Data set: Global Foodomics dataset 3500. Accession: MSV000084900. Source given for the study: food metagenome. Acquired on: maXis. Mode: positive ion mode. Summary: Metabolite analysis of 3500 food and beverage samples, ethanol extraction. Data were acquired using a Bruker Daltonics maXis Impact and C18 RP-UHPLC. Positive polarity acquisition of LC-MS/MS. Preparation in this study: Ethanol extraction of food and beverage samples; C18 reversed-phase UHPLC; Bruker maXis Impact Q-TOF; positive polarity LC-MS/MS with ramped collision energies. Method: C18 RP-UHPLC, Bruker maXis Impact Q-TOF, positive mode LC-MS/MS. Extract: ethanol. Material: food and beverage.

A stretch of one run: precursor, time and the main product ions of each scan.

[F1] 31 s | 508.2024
m/z (Th)   int
=====================
103.054    0.031
120.080    0.768
121.083    0.130
149.058    0.070
166.085    1.000
167.089    0.168
219.018    0.050
279.037    0.073
365.105    0.023
506.187    0.030

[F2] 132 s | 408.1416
m/z (Th)   int
=====================
166.044    0.152
195.086    0.147
204.061    0.154
217.068    0.537
223.066    0.129
232.071    1.000
241.076    0.703
269.056    0.113
287.065    0.129
320.106    0.208

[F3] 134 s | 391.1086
m/z (Th)   int
=====================
124.990    0.022
135.045    0.020
138.064    0.146
143.001    0.027
145.027    0.019
163.039    0.108
195.087    1.000
196.089    0.116
249.026    0.018
255.018    0.019

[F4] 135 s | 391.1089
m/z (Th)   int
=====================
135.043    0.030
138.065    0.150
145.027    0.018
161.010    0.020
163.038    0.119
195.087    1.000
196.089    0.120
237.007    0.021
255.016    0.019
273.029    0.039

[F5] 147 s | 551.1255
m/z (Th)   int
=====================
145.027    0.091
163.038    1.000
164.042    0.107
177.052    0.067
195.087    0.332
196.087    0.049
273.026    0.049
393.047    0.048
411.063    0.095
429.072    0.147

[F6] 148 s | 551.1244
m/z (Th)   int
=====================
135.042    0.123
145.028    0.081
163.038    1.000
164.041    0.136
177.055    0.080
195.087    0.436
196.090    0.073
273.024    0.095
393.050    0.088
429.072    0.167

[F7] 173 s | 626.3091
m/z (Th)   int
=====================
384.271    0.114
385.273    0.031
477.992    0.027
478.993    0.040
512.330    0.031
541.007    0.110
559.021    0.038
622.030    0.065
623.032    1.000
624.034    0.281

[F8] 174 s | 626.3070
m/z (Th)   int
=====================
174.134    0.050
241.080    0.052
384.272    0.190
385.275    0.048
476.994    0.043
540.006    0.042
541.009    0.099
622.027    0.054
623.031    1.000
624.032    0.276

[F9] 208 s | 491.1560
m/z (Th)   int
=====================
120.081    0.065
137.022    1.000
138.027    0.081
161.059    0.118
189.053    0.193
257.083    0.093
271.097    0.225
272.097    0.062
297.075    0.073
489.194    0.073

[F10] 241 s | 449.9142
m/z (Th)   int
=====================
163.041    0.102
219.110    0.152
246.117    0.174
265.116    0.165
332.195    0.246
360.185    0.170
378.200    1.000
379.206    0.266
448.185    0.136
448.248    0.095

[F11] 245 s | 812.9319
m/z (Th)   int
=====================
155.080    0.176
229.118    0.177
246.144    0.157
284.124    1.000
285.124    0.145
369.213    0.137
397.205    0.321
496.277    0.178
625.322    0.284
642.346    0.244

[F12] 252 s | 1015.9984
m/z (Th)   int
=====================
183.147    0.090
211.142    0.144
212.100    0.068
325.187    0.117
415.233    0.287
416.237    0.089
845.408    0.069
959.464    0.080
983.514    0.077
1016.001   1.000

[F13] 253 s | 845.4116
m/z (Th)   int
=====================
183.148    1.000
184.152    0.120
188.070    0.167
205.096    0.152
211.143    0.617
268.166    0.120
318.181    0.180
415.233    0.660
416.237    0.198
845.412    0.948

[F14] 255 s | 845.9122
m/z (Th)   int
=====================
183.149    1.000
184.151    0.125
188.071    0.131
205.097    0.137
211.144    0.514
268.165    0.145
318.181    0.205
415.233    0.665
416.235    0.145
845.910    0.696

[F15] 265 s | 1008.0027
m/z (Th)   int
=====================
183.149    0.160
211.144    0.229
212.103    0.130
318.181    0.058
325.186    0.140
415.235    0.490
416.238    0.130
422.242    0.059
535.324    0.066
1008.004   1.000

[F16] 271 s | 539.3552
m/z (Th)   int
=====================
86.096     1.000
199.180    0.206
227.174    0.122
268.164    0.226
296.159    0.528
297.163    0.108
381.251    0.376
382.253    0.082
409.245    0.490
410.248    0.119

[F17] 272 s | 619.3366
m/z (Th)   int
=====================
331.953    0.086
351.961    0.094
393.969    0.214
413.977    0.132
415.970    0.109
455.987    0.170
475.992    0.205
477.989    0.410
540.005    1.000
558.017    0.328

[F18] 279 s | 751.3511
m/z (Th)   int
=====================
127.038    0.010
247.118    0.014
748.326    0.012
749.313    0.010
749.395    0.013
751.354    1.000

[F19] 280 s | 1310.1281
m/z (Th)   int
=====================
211.143    0.115
415.233    0.605
416.238    0.134
534.219    0.110
605.255    0.302
606.259    0.083
690.344    0.159
718.341    0.429
719.345    0.143
1310.125   1.000

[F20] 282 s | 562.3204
m/z (Th)   int
=====================
207.113    0.029
317.159    0.029
318.152    0.030
336.152    0.188
337.158    0.025
403.229    0.081
449.237    0.614
450.241    0.125
451.241    0.024
562.323    1.000

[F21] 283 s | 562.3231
m/z (Th)   int
=====================
151.121    0.032
207.114    0.125
244.125    0.073
290.144    0.031
318.144    0.049
336.153    0.183
403.231    0.030
449.238    0.529
450.241    0.122
562.324    1.000

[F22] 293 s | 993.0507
m/z (Th)   int
=====================
197.127    0.259
226.120    0.264
296.198    0.427
340.162    0.380
453.244    0.478
653.360    1.000
654.366    0.305
761.749    0.388
762.083    0.570
762.412    0.351

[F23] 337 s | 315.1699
m/z (Th)   int
=====================
107.048    0.040
137.072    0.050
138.076    0.244
149.060    0.043
152.088    0.054
167.117    1.000
168.122    0.109
271.179    0.060
315.171    0.205

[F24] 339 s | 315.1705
m/z (Th)   int
=====================
138.079    0.301
151.087    0.057
167.116    1.000
168.121    0.115
177.010    0.051
201.103    0.066
315.170    0.101

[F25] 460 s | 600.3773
m/z (Th)   int
=====================
365.106    0.066
597.879    0.054
600.376    1.000

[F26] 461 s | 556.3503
m/z (Th)   int
=====================
553.337    0.069
556.352    1.000

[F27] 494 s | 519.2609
m/z (Th)   int
=====================
251.044    0.048
307.111    0.066
308.116    0.020
363.170    0.130
364.175    0.041
519.263    1.000

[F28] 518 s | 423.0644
m/z (Th)   int
=====================
171.137    0.182
185.040    0.248
203.052    0.349
365.104    1.000

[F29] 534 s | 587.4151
m/z (Th)   int
=====================
203.048    0.024
558.027    0.019
587.413    1.000

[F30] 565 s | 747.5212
m/z (Th)   int
=====================
184.070    0.015
603.537    0.026
747.524    1.000

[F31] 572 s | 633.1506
m/z (Th)   int
=====================
223.064    0.057
224.066    0.027
299.063    0.031
301.058    0.034
355.070    0.071
356.072    0.052
357.068    0.062
358.066    0.034
359.059    0.022
633.151    1.000

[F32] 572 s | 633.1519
m/z (Th)   int
=====================
223.062    0.036
225.052    0.040
285.015    0.041
286.011    0.033
299.060    0.048
355.071    0.074
357.067    0.062
493.429    0.045
494.426    0.035
633.151    1.000

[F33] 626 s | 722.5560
m/z (Th)   int
=====================
722.555    1.000

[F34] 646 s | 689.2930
m/z (Th)   int
=====================
299.223    0.058
321.207    0.053
383.316    0.141
384.321    0.056
405.294    0.046
406.300    0.048
521.381    1.000
522.384    0.352
523.379    0.050
547.472    0.083

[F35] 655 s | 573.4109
m/z (Th)   int
=====================
271.190    0.185
272.195    0.106
293.174    0.075
407.314    0.062
429.300    0.054
463.379    0.146
507.394    0.065
573.414    1.000

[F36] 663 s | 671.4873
m/z (Th)   int
=====================
317.209    0.118
355.281    0.067
365.108    0.061
443.278    0.074
535.395    0.122
536.398    0.068
561.461    0.041
583.430    0.104
669.438    0.061
671.487    1.000

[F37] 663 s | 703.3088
m/z (Th)   int
=====================
203.051    0.051
271.181    0.049
365.106    0.153
366.111    0.072
425.363    0.081
447.344    0.052
535.396    1.000
536.402    0.281
537.405    0.048
700.527    0.053

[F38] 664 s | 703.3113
m/z (Th)   int
=====================
184.071    0.053
203.052    0.097
365.104    0.356
366.105    0.057
425.358    0.061
535.397    1.000
536.404    0.315
537.406    0.069
585.453    0.050
700.516    0.052

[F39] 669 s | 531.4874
m/z (Th)   int
=====================
185.043    0.041
336.807    0.018
365.104    0.169
366.112    0.024
531.485    1.000

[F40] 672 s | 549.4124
m/z (Th)   int
=====================
127.111    0.048
299.220    0.101
327.254    0.075
349.237    0.050
355.285    0.107
383.319    0.068
411.347    0.201
412.351    0.048
433.331    0.069
549.414    1.000

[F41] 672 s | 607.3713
m/z (Th)   int
=====================
80.948     0.274
82.944     0.071
299.221    0.055
327.259    0.060
355.285    0.060
383.310    0.046
411.347    0.092
433.332    0.038
549.413    1.000
550.414    0.357

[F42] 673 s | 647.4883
m/z (Th)   int
=====================
265.177    0.064
293.210    0.077
321.238    0.068
355.283    0.050
559.431    0.070
560.441    0.046
561.454    0.043
608.420    0.293
609.428    0.097
647.488    1.000

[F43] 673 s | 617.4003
m/z (Th)   int
=====================
331.948    0.079
393.972    0.109
433.333    0.079
475.990    0.080
477.990    0.199
540.004    0.488
549.412    1.000
550.417    0.412
558.016    0.159
615.579    0.088

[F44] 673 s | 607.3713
m/z (Th)   int
=====================
80.948     0.351
82.945     0.124
321.201    0.063
411.347    0.164
433.329    0.083
440.378    0.060
549.415    1.000
550.418    0.533
551.418    0.126
605.416    0.069

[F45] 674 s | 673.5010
m/z (Th)   int
=====================
265.180    0.032
319.223    0.181
355.284    0.058
445.296    0.035
549.415    0.179
550.414    0.060
585.448    0.099
586.456    0.066
671.488    0.038
673.503    1.000

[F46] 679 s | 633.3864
m/z (Th)   int
=====================
80.947     0.245
271.185    0.058
465.397    0.086
549.410    0.083
575.429    1.000
576.433    0.321
577.422    0.051
631.570    0.052

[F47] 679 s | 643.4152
m/z (Th)   int
=====================
271.191    0.097
293.169    0.077
409.334    0.058
465.394    0.046
466.405    0.034
487.379    0.057
575.431    1.000
576.430    0.398
577.435    0.075
578.428    0.040

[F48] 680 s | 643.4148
m/z (Th)   int
=====================
271.190    0.050
293.175    0.116
293.212    0.100
355.287    0.066
409.268    0.058
465.393    0.137
466.389    0.054
559.434    0.077
575.428    1.000
576.433    0.362

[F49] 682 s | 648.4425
m/z (Th)   int
=====================
169.119    0.033
648.441    1.000

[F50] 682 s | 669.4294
m/z (Th)   int
=====================
291.196    0.112
299.219    0.089
319.222    0.093
535.434    0.177
536.434    0.068
585.451    0.057
601.446    1.000
602.447    0.323
603.445    0.074

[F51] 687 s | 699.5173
m/z (Th)   int
=====================
291.193    0.116
317.211    0.096
319.229    0.053
409.341    0.048
561.450    0.117
562.450    0.045
563.430    0.196
564.432    0.076
611.477    0.062
699.518    1.000

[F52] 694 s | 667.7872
m/z (Th)   int
=====================
365.104    0.095
549.452    0.077
667.789    1.000

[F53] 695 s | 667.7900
m/z (Th)   int
=====================
365.101    0.068
602.476    0.043
651.437    0.043
651.771    0.048
667.790    1.000

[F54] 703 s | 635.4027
m/z (Th)   int
=====================
80.948     0.419
82.945     0.087
183.173    0.063
383.310    0.067
439.378    0.150
462.359    0.058
577.444    1.000
578.445    0.398
579.446    0.114
633.398    0.058

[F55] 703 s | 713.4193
m/z (Th)   int
=====================
158.962    0.036
299.222    0.038
327.251    0.035
405.302    0.035
411.344    0.035
439.375    0.101
461.361    0.043
577.441    1.000
578.447    0.372
579.451    0.056

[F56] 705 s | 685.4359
m/z (Th)   int
=====================
685.314    0.007
685.437    1.000

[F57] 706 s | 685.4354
m/z (Th)   int
=====================
685.435    1.000

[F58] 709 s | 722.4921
m/z (Th)   int
=====================
495.265    0.089
496.267    0.023
551.327    0.114
552.332    0.037
607.393    0.133
608.396    0.057
663.455    0.080
664.452    0.040
685.436    1.000
686.440    0.263

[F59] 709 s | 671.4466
m/z (Th)   int
=====================
293.209    0.035
299.219    0.080
300.228    0.027
321.200    0.038
409.330    0.053
431.314    0.054
515.399    0.044
603.462    1.000
604.464    0.436
605.466    0.094

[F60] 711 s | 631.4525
m/z (Th)   int
=====================
90.976     0.091
109.100    0.024
325.235    0.046
327.257    0.036
459.349    0.027
491.406    0.028
563.465    1.000
564.468    0.362
565.473    0.069
629.477    0.408
